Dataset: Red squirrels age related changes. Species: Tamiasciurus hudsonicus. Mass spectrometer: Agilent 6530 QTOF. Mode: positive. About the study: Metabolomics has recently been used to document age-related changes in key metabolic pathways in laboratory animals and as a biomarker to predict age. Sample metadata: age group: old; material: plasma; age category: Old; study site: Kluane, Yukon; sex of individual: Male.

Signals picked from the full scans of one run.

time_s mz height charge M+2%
623 207.159 5.0e3 - -
623 539.283 4.2e3 1 -
624 229.141 1.5e4 1 -
624 267.122 1.4e4 1 -
626 227.127 4.8e3 1 -
630 184.991 3.2e3 - -
631 269.137 4.2e3 - -
632 229.141 1.3e4 1 -
633 766.369 4.0e3 3 -
633 207.158 3.6e3 - -
633 355.175 3.1e3 1 15
633 285.133 3.7e3 - -
636 190.087 1.4e4 1 -
637 130.065 3.9e3 - -
638 341.219 7.9e3 1 -
639 169.122 1.2e4 1 -
639 151.111 3.8e3 - -
639 187.134 6.8e3 - -
642 295.152 5.0e3 - -
642 248.053 3.0e3 2 -
643 281.120 7.0e3 1 -
643 257.058 6.2e3 2 -
643 513.114 3.5e3 - -
643 529.080 3.0e3 1 -
643 630.257 3.2e3 1 16
643 273.168 3.1e3 - -
644 250.148 1.0e4 - -
644 311.180 3.9e3 - -
646 355.174 5.7e3 1 -
648 569.315 8.4e3 1 7
648 564.359 4.3e3 1 -
648 296.154 3.6e3 - -
648 506.505 3.4e3 2 -
648 547.335 3.1e3 1 -
648 274.199 4.8e3 - -
649 83.050 4.7e3 - -
650 179.105 1.2e4 1 -
651 184.991 3.3e3 - -
652 337.129 5.3e3 - -
652 165.091 3.4e3 - -
653 247.096 5.1e3 - -
653 315.147 4.0e3 - -
655 183.099 3.8e3 - -
656 137.096 5.3e3 1 -
656 206.138 1.6e4 1 -
656 203.127 8.3e3 1 -
656 268.086 6.7e3 - -
656 143.106 5.0e3 - -
657 415.165 1.8e4 1 5
657 233.077 1.1e4 1 -
657 97.101 9.7e3 1 -
657 431.137 8.0e3 1 21
657 625.250 7.8e3 1 18
657 153.091 6.9e3 1 -
657 401.177 6.3e3 1 8
657 271.152 6.0e3 - -
657 430.130 5.5e3 - -
657 134.547 1.4e4 - -
657 227.062 1.0e4 - -
657 208.087 6.3e3 - -
657 186.123 5.6e3 - -
657 135.078 5.1e3 - -
657 125.541 5.0e3 - -
657 245.097 4.9e3 - -
657 126.096 3.8e3 - -
657 107.085 3.5e3 - -
658 284.058 1.1e4 - -
658 283.052 5.8e3 - -
658 180.034 3.4e3 - -
661 377.130 4.1e3 1 -
662 246.022 1.6e4 1 -
662 236.015 7.2e3 1 -
662 115.529 7.2e3 - -
662 277.041 6.0e3 1 -
662 105.070 3.1e3 - -
663 189.023 1.1e4 1 -
663 339.092 9.8e3 1 -
663 195.040 8.3e3 1 -
663 230.050 7.5e3 - -
663 357.131 7.0e3 - -
663 253.067 6.9e3 - -
663 235.029 6.7e3 - -
663 173.058 4.0e3 - -
663 287.049 3.2e3 - -
666 255.122 5.4e3 - -
667 193.123 3.1e3 - -
668 323.150 1.0e4 1 -
668 229.143 7.9e3 - -
668 345.132 5.9e3 1 -
668 245.118 4.5e3 - -
668 247.153 4.2e3 1 -
668 218.140 3.7e3 - -
669 201.112 8.6e3 - -
669 218.139 4.9e3 - -
669 224.105 3.1e3 - -
670 697.753 3.4e3 1 -
670 697.954 3.4e3 - -
671 97.969 5.0e3 - -
674 383.169 6.0e3 1 9
675 169.122 1.5e4 1 -
675 209.094 1.2e4 1 -
675 151.051 4.5e3 - -
675 187.133 3.6e3 1 -
675 167.142 3.1e3 - -
676 237.111 3.7e3 - -
677 195.100 8.3e3 - -
678 155.106 5.7e3 - -
679 163.040 1.2e4 - -
679 613.341 4.7e3 1 11
679 318.164 3.3e3 2 -
681 379.212 4.8e3 1 -
681 401.194 3.3e3 1 -
681 621.809 3.5e3 - -
683 213.148 5.4e3 1 -
683 302.197 4.0e3 1 -
686 253.142 3.6e3 - -
686 411.164 3.3e3 1 -
687 269.138 3.8e3 - -
688 193.121 3.5e3 - -
688 311.151 3.2e3 - -
688 222.057 4.5e3 - -
689 200.074 5.1e3 - -
690 229.141 5.0e3 1 -
690 143.959 3.9e3 - -
692 184.991 3.5e3 - -
693 239.127 4.3e3 - -
694 209.116 5.4e3 - -
695 197.115 8.8e3 1 -
695 139.112 5.7e3 1 -
695 157.123 6.7e3 1 -
695 273.161 5.0e3 1 -
696 201.112 3.1e3 - -
698 225.112 3.6e3 - -
699 791.339 1.2e4 2 -
699 315.196 1.1e4 1 -
699 549.231 6.2e3 1 -
699 317.613 4.2e3 - -
699 255.157 3.8e3 - -
699 491.229 3.4e3 1 -
700 355.174 1.5e4 1 7
700 379.212 7.2e3 1 -
700 831.318 3.1e3 2 -
701 369.153 1.2e4 1 -
701 185.117 3.7e3 - -
702 313.163 7.8e3 1 -
702 131.050 3.5e3 - -
702 311.149 6.7e3 1 -
702 193.064 3.7e3 - -
702 153.127 3.4e3 1 -
703 369.154 1.4e4 1 -
703 227.127 9.1e3 - -
704 333.147 3.3e3 - -
704 334.205 8.8e3 1 -
704 211.098 4.9e3 - -
705 383.170 4.7e3 1 -
706 533.237 7.9e3 1 -
706 281.189 3.8e3 1 -
706 343.176 3.2e3 1 -
706 299.200 3.2e3 1 -
708 261.078 5.8e3 - -
708 297.170 4.4e3 1 -
708 283.060 3.5e3 1 -
708 340.178 3.0e3 2 -
710 584.543 9.6e3 2 -
710 223.097 3.3e3 - -
711 584.294 7.6e3 2 -
711 213.068 4.6e3 - -
711 778.723 3.5e3 3 -
712 191.085 9.0e3 1 -
712 190.087 3.1e3 - -
713 169.122 3.1e3 - -
714 209.116 8.3e3 - -
715 183.100 7.6e3 - -
715 143.107 4.2e3 - -
715 286.111 3.5e3 - -
715 125.096 3.3e3 - -
716 227.128 1.3e4 1 -
717 245.139 7.6e3 1 -
719 261.077 7.4e3 1 -
719 269.136 7.7e3 1 -
719 211.133 6.0e3 1 -
721 239.163 4.8e3 1 -
721 292.212 3.3e3 - -
722 297.169 1.3e4 - -
722 361.142 4.7e3 1 -
723 274.147 3.2e3 - -
724 223.095 4.5e3 - -
725 413.122 8.8e3 1 -
725 408.166 5.8e3 1 -
727 177.055 5.9e3 1 -
727 209.087 7.5e3 - -
730 333.149 3.1e3 - -
734 308.155 6.8e3 - -
735 297.168 1.0e4 1 -
735 364.197 6.9e3 - -
735 135.117 4.3e3 1 -
736 253.142 7.0e3 - -
736 213.149 3.2e3 - -
737 151.076 8.7e3 1 -
737 317.212 7.9e3 1 -
737 299.199 4.8e3 - -
737 335.220 3.1e3 - -
737 209.117 1.2e4 1 -
737 551.247 1.2e4 1 11
737 546.293 4.1e3 1 -
737 493.244 3.9e3 1 -
738 227.129 7.3e3 - -
739 137.096 3.7e3 - -
739 224.104 3.3e3 - -
739 165.091 5.8e3 - -
739 201.113 4.1e3 1 -
740 183.102 1.0e4 1 -
742 309.167 3.5e3 1 -
742 509.238 4.2e3 1 -
743 325.160 4.8e3 - -
744 208.098 6.5e3 - -
745 533.237 3.4e3 1 -
746 238.143 4.9e3 - -
747 216.160 3.1e3 - -
747 198.148 3.1e3 - -
747 195.101 1.4e4 1 -
747 155.107 8.3e3 1 -
748 397.185 3.7e3 - -
749 551.246 5.2e3 1 22
749 221.116 3.7e3 - -
750 308.153 3.0e3 - -
757 221.116 3.1e3 - -
757 311.152 5.5e3 - -
758 193.063 1.6e4 2 -
758 347.172 5.7e3 1 -
758 431.125 4.0e3 1 -
758 364.197 8.7e3 - -
758 153.127 8.5e3 1 -
758 401.090 5.3e3 1 -
758 329.161 4.8e3 - -
758 435.248 3.7e3 - -
758 107.085 3.0e3 - -
759 311.149 4.9e3 - -
759 93.071 3.3e3 - -
759 355.173 1.2e4 1 6
759 299.198 3.0e3 - -
760 225.113 3.8e3 1 -
761 265.061 1.5e4 1 -
762 243.079 1.4e4 1 -
762 713.289 3.5e3 2 -
763 477.249 3.4e3 1 -
763 283.206 4.9e3 1 -
763 535.251 4.6e3 1 -
764 297.171 7.2e3 1 -
765 237.184 4.6e3 - -
767 491.227 1.2e4 1 14
767 315.196 1.0e4 1 -
767 531.220 7.2e3 1 14
768 379.213 5.7e3 1 -
769 401.194 5.9e3 1 -
770 184.990 4.3e3 - -
770 264.163 3.1e3 - -
771 149.096 4.1e3 - -
772 175.112 7.3e3 1 -
772 477.249 1.1e4 1 9
772 535.251 5.0e3 - -
773 107.029 3.5e3 - -
773 253.142 4.9e3 1 -
776 369.153 1.6e4 - -
776 533.236 4.2e3 - -
776 281.188 3.6e3 1 -
778 359.168 3.8e3 1 -
778 221.117 3.6e3 - -
778 167.107 3.2e3 - -
779 184.993 3.5e3 - -
780 157.122 7.9e3 - -
780 139.112 7.6e3 - -
780 197.115 6.5e3 - -
782 209.116 4.3e3 - -
785 166.087 3.3e3 - -
787 535.252 7.8e3 - -
787 283.205 4.7e3 - -
787 459.239 4.5e3 1 -
787 251.128 3.1e3 - -
788 297.176 1.3e4 - -
788 477.248 5.9e3 1 12
788 211.131 3.6e3 - -
789 531.221 4.3e3 1 19
789 253.168 3.3e3 - -
790 207.136 8.5e3 - -
790 355.140 5.0e3 - -
790 167.141 3.4e3 1 -
791 225.110 2.1e4 1 -
791 185.117 1.0e4 1 -
791 199.132 3.3e3 - -
791 175.148 3.8e3 - -
792 193.158 7.2e3 1 -
792 365.124 4.4e3 1 -
792 561.232 3.3e3 1 -
793 184.990 4.5e3 - -
794 343.143 3.0e3 - -
797 202.144 4.8e3 - -
797 224.126 5.9e3 - -
799 297.168 5.5e3 1 -
799 177.089 4.4e3 - -
799 166.086 8.5e3 - -
800 237.116 4.1e3 - -
800 155.107 4.1e3 - -
802 253.142 3.4e3 - -
804 399.164 7.6e3 1 -
806 181.122 3.1e3 1 -
807 143.960 5.2e3 - -
808 505.170 4.1e3 1 -
808 365.123 3.6e3 1 -
809 343.147 3.2e3 - -
810 605.666 4.6e3 3 -
811 227.126 5.1e3 - -
811 251.129 3.7e3 - -
812 97.969 6.2e3 - -
813 295.159 3.6e3 - -
813 372.179 6.1e3 - -
814 350.198 4.6e3 1 -
815 297.168 5.8e3 - -
816 253.142 1.3e4 1 -
816 361.202 1.2e4 1 -
816 383.185 3.9e3 1 -
816 362.204 3.2e3 - -
818 283.154 3.3e3 1 -
819 365.125 6.6e3 - -
819 184.992 4.2e3 - -
820 121.099 3.3e3 - -
820 532.312 3.7e3 - -
820 197.116 3.7e3 - -
821 537.268 1.2e4 1 13
821 214.089 8.1e3 1 -
821 303.232 8.0e3 1 -
821 183.137 5.8e3 1 -
822 223.131 1.2e4 - -
822 236.072 1.2e4 - -
822 626.333 3.3e3 2 -
823 147.081 1.1e4 - -
823 383.172 6.5e3 - -
823 179.107 7.2e3 - -
823 276.056 6.5e3 - -
823 165.091 4.9e3 1 -
823 356.242 3.7e3 - -
823 291.050 3.6e3 1 -
824 151.076 2.0e4 1 -
824 339.091 1.9e4 1 -
824 277.041 1.4e4 1 -
824 235.029 9.4e3 - -
824 396.090 8.1e3 - -
824 136.043 7.2e3 - -
824 189.023 7.0e3 1 -
824 139.018 6.7e3 - -
824 289.053 5.8e3 - -
824 355.063 5.5e3 1 -
824 253.067 5.2e3 - -
824 489.162 5.1e3 1 -
824 386.084 4.3e3 - -
824 356.244 4.1e3 - -
824 380.119 1.7e4 1 -
824 190.563 1.0e4 2 -
824 357.129 8.9e3 1 -
824 287.050 8.3e3 1 -
824 395.084 5.1e3 - -
824 271.081 4.6e3 1 -
824 354.057 3.8e3 - -
824 504.126 3.4e3 1 -
824 535.250 3.3e3 1 -
824 391.120 3.1e3 - -
824 477.248 3.0e3 - -
825 97.990 1.0e4 - -
825 375.155 6.7e3 - -
825 231.095 4.5e3 - -
825 525.219 3.5e3 1 -
825 373.185 2.1e4 1 -
825 169.122 1.3e4 1 -
825 281.137 1.0e4 1 -
825 127.112 8.7e3 1 -
825 153.127 6.0e3 - -
825 374.187 4.0e3 - -
825 211.127 3.8e3 - -
825 189.147 3.0e3 - -
826 180.102 1.0e4 - -
826 171.138 7.7e3 1 -
826 109.101 5.9e3 1 -
826 295.153 8.6e3 1 -
827 135.116 3.0e3 - -
827 249.113 3.1e3 - -
828 411.200 5.9e3 - -
831 184.990 4.2e3 - -
833 283.204 5.9e3 1 -
833 477.249 5.8e3 1 27
833 517.241 5.8e3 1 16
833 459.239 4.3e3 1 -
835 185.117 1.2e4 1 -
835 203.128 5.5e3 1 -
835 409.185 4.8e3 1 -
837 348.238 4.0e3 - -
841 479.264 9.9e3 1 8
841 461.255 4.9e3 1 -
842 537.267 9.7e3 1 11
842 747.409 1.9e4 1 26
842 251.128 4.3e3 - -
